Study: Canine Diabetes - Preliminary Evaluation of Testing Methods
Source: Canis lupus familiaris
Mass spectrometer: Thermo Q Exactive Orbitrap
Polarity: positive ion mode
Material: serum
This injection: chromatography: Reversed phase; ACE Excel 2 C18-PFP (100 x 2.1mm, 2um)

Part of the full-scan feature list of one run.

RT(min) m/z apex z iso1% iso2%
7.87 190.1435 8.6e4 - - -
7.89 180.0698 9.1e5 - - -
7.89 183.1012 1.3e5 - - -
7.89 90.5482 1.2e5 - - -
7.90 195.0875 1.0e5 - - -
7.90 223.0934 1.0e5 - - -
7.90 152.9468 9.9e4 - - -
7.91 164.5336 6.3e5 - - -
7.91 82.0191 9.8e4 - - -
7.91 167.0699 8.1e4 - - -
7.92 245.1853 4.6e5 - - -
7.92 168.1128 2.8e5 - - -
7.94 216.1378 8.3e5 1 16 -
7.95 265.1178 3.3e5 - - -
7.95 328.2319 1.5e5 - - -
7.96 79.0178 4.0e5 - - -
7.96 192.1048 3.2e5 - - -
7.96 160.1329 2.0e5 - - -
7.96 83.5169 2.0e5 - - -
7.96 250.1100 1.1e5 - - -
7.96 175.0789 1.0e5 - - -
7.97 476.3059 5.6e5 - - -
7.97 247.1435 3.1e5 1 19 -
7.97 176.0373 2.4e5 - - -
7.97 337.0885 1.9e5 - - -
7.97 245.0913 1.6e5 - - -
7.97 77.9985 1.4e5 - - -
7.97 481.2609 1.1e5 - - -
7.99 377.1447 7.3e5 - - -
7.99 321.0896 4.2e5 1 17 -
7.99 144.0806 2.5e5 - - -
7.99 228.5627 1.9e5 - - -
8.00 136.1119 2.6e5 - - -
8.01 267.1198 2.6e5 1 14 -
8.01 181.0855 1.8e5 1 13 -
8.01 227.1273 1.3e5 - - -
8.01 199.0939 9.9e4 - - -
8.01 279.1726 8.3e4 - - -
8.02 155.1175 4.2e5 - - -
8.02 278.1379 3.1e5 - - -
8.02 90.5067 1.6e5 - - -
8.02 275.1054 1.5e5 - - -
8.04 79.0178 3.9e5 - - -
8.04 156.1016 3.4e5 - - -
8.04 228.1013 1.8e5 1 20 -
8.04 197.0781 1.5e5 - - -
8.04 239.0886 1.5e5 - - -
8.04 356.0103 1.1e5 - - -
8.05 128.1068 7.8e5 - - -
8.05 147.5596 3.8e5 - - -
8.05 149.0231 2.8e5 1 10 -
8.05 132.1017 2.1e5 - - -
8.05 303.1329 1.4e5 - - -
8.05 144.0203 1.1e5 - - -
8.05 341.1562 9.1e4 - - -
8.06 82.0221 5.5e5 - - -
8.06 154.9899 4.7e5 - - -
8.06 77.9985 1.7e5 - - -
8.06 293.1903 1.5e5 2 31 -
8.06 90.5484 1.1e5 - - -
8.06 309.1302 1.0e5 - - -
8.06 166.1225 9.4e4 - - -
8.06 88.5090 9.2e4 - - -
8.08 83.5169 2.0e5 - - -
8.08 253.1402 1.2e5 - - -
8.08 127.1115 1.2e5 - - -
8.08 73.5316 1.2e5 - - -
8.09 160.0965 5.2e5 - - -
8.09 520.3321 4.2e5 - - -
8.09 140.5518 2.5e5 - - -
8.09 249.2427 2.4e5 2 27 -
8.09 114.0914 2.2e5 - - -
8.09 275.1379 2.0e5 - - -
8.09 269.1352 1.9e5 - - -
8.09 156.0418 1.3e5 - - -
8.09 161.0652 1.2e5 - - -
8.09 149.5570 1.2e5 - - -
8.09 142.0861 8.8e4 - - -
8.10 171.0914 9.8e5 1 8 -
8.10 169.0757 6.6e5 - - -
8.10 173.1070 5.9e5 - - -
8.10 146.0929 4.6e5 - - -
8.10 169.0519 3.3e5 - - -
8.10 74.0235 2.9e5 - - -
8.10 189.5649 1.8e5 - - -
8.10 236.1302 1.5e5 - - -
8.10 316.2112 1.4e5 - - -
8.10 297.1306 1.0e5 - - -
8.10 342.0754 9.2e4 - - -
8.10 146.0596 9.0e4 - - -
8.10 124.0755 9.0e4 - - -
8.11 329.1562 3.2e5 1 12 -
8.11 281.1353 1.2e5 - - -
8.11 194.0806 1.0e5 - - -
8.13 330.2026 1.0e5 - - -
8.13 199.1435 1.0e5 - - -
8.14 442.2653 1.9e5 - - -
8.14 373.1738 1.8e5 2 45 -
8.15 166.0861 3.3e5 - - -
8.15 83.5169 1.9e5 - - -
8.17 211.1435 1.4e5 - - -
8.19 82.0221 5.5e5 - - -
8.19 239.1383 3.7e5 - - -
8.20 248.2213 2.4e5 - - -
8.20 267.1196 2.2e5 - - -
8.20 249.4936 1.8e5 - - -
8.20 283.1145 9.2e4 - - -
8.21 211.0938 2.1e5 - - -
8.21 295.1503 1.5e5 - - -
8.21 329.1561 1.2e5 - - -
8.21 163.0455 8.6e4 - - -
8.23 170.1172 9.3e5 - - -
8.23 188.1277 9.2e5 - - -
8.23 86.0963 7.0e5 - - -
8.23 156.5649 6.2e5 - - -
8.23 210.1096 5.0e5 - - -
8.23 148.0615 4.4e5 - - -
8.23 196.0942 3.1e5 - - -
8.23 253.0852 2.3e5 - - -
8.23 269.1354 2.1e5 - - -
8.23 127.0464 1.4e5 - - -
8.23 155.5457 1.3e5 - - -
8.23 149.5557 9.3e4 - - -
8.24 258.1694 1.2e5 - - -
8.24 129.0909 9.0e4 - - -
8.24 120.0555 8.9e4 - - -
8.25 313.1614 1.1e5 - - -
8.25 306.1902 9.3e4 - - -
8.27 137.0308 6.4e5 - - -
8.27 334.0160 6.2e5 1 15 -
8.27 134.0598 5.3e5 1 8 -
8.27 79.0178 3.3e5 - - -
8.27 146.0360 3.0e5 - - -
8.27 133.0520 2.8e5 1 11 -
8.27 132.0442 2.6e5 1 9 -
8.27 88.0757 2.1e5 - - -
8.27 353.0468 2.1e5 1 14 -
8.27 91.0538 1.8e5 - - -
8.27 76.0393 1.8e5 - - -
8.27 178.0571 1.7e5 - - -
8.27 292.9891 1.6e5 - - -
8.27 168.0653 1.5e5 - - -
8.27 257.9800 1.2e5 - - -
8.27 310.9999 1.0e5 - - -
8.27 318.1900 9.3e4 - - -
8.27 176.0704 9.1e4 - - -
8.27 349.9885 8.7e4 - - -
8.28 217.1906 1.3e5 - - -
8.28 202.1437 1.1e5 - - -
8.29 252.0860 3.7e5 - - -
8.29 317.1486 2.6e5 - - -
8.29 342.2478 1.6e5 - - -
8.29 347.2032 9.7e4 - - -
8.29 116.1068 8.6e4 - - -
8.32 77.9985 1.5e5 - - -
8.33 271.1145 3.6e5 - - -
8.33 192.1014 1.9e5 - - -
8.33 231.1222 1.1e5 - - -
8.33 164.5568 8.5e4 - - -
8.34 137.1322 1.9e5 - - -
8.34 90.5066 1.6e5 - - -
8.34 329.0791 1.4e5 - - -
8.34 313.1614 1.2e5 - - -
8.36 234.1311 3.2e5 - - -
8.36 269.1354 1.2e5 - - -
8.37 79.0178 3.2e5 - - -
8.37 209.1144 3.0e5 - - -
8.37 180.0804 2.5e5 - - -
8.37 169.1218 1.6e5 - - -
8.37 151.1115 9.6e4 - - -
8.37 91.5045 9.5e4 - - -
8.38 150.1275 2.4e5 - - -
8.38 95.0438 2.3e5 - - -
8.38 83.5168 2.3e5 - - -
8.38 130.5088 1.6e5 - - -
8.40 172.1328 9.4e5 1 10 -
8.40 295.1145 3.5e5 - - -
8.40 73.5316 1.3e5 - - -
8.40 290.1591 1.2e5 - - -
8.40 235.0934 1.0e5 - - -
8.41 79.0178 3.4e5 - - -
8.41 273.1665 3.3e5 - - -
8.41 251.1847 2.8e5 - - -
8.41 205.0967 1.5e5 - - -
8.42 271.1146 4.0e5 - - -
8.42 204.1226 1.3e5 - - -
8.42 211.0597 1.1e5 - - -
8.42 208.1325 1.1e5 - - -
8.42 265.1042 8.7e4 - - -
8.42 255.1201 8.5e4 - - -
8.43 155.1063 1.6e5 - - -
8.43 386.2740 1.5e5 - - -
8.45 147.0471 9.4e5 - - -
8.45 152.0377 7.6e5 - - -
8.45 156.5362 6.7e5 - - -
8.45 118.0683 6.5e5 - - -
8.45 160.0788 5.5e5 - - -
8.45 143.0324 5.5e5 - - -
8.45 145.1221 5.1e5 - - -
8.45 188.0736 3.3e5 - - -
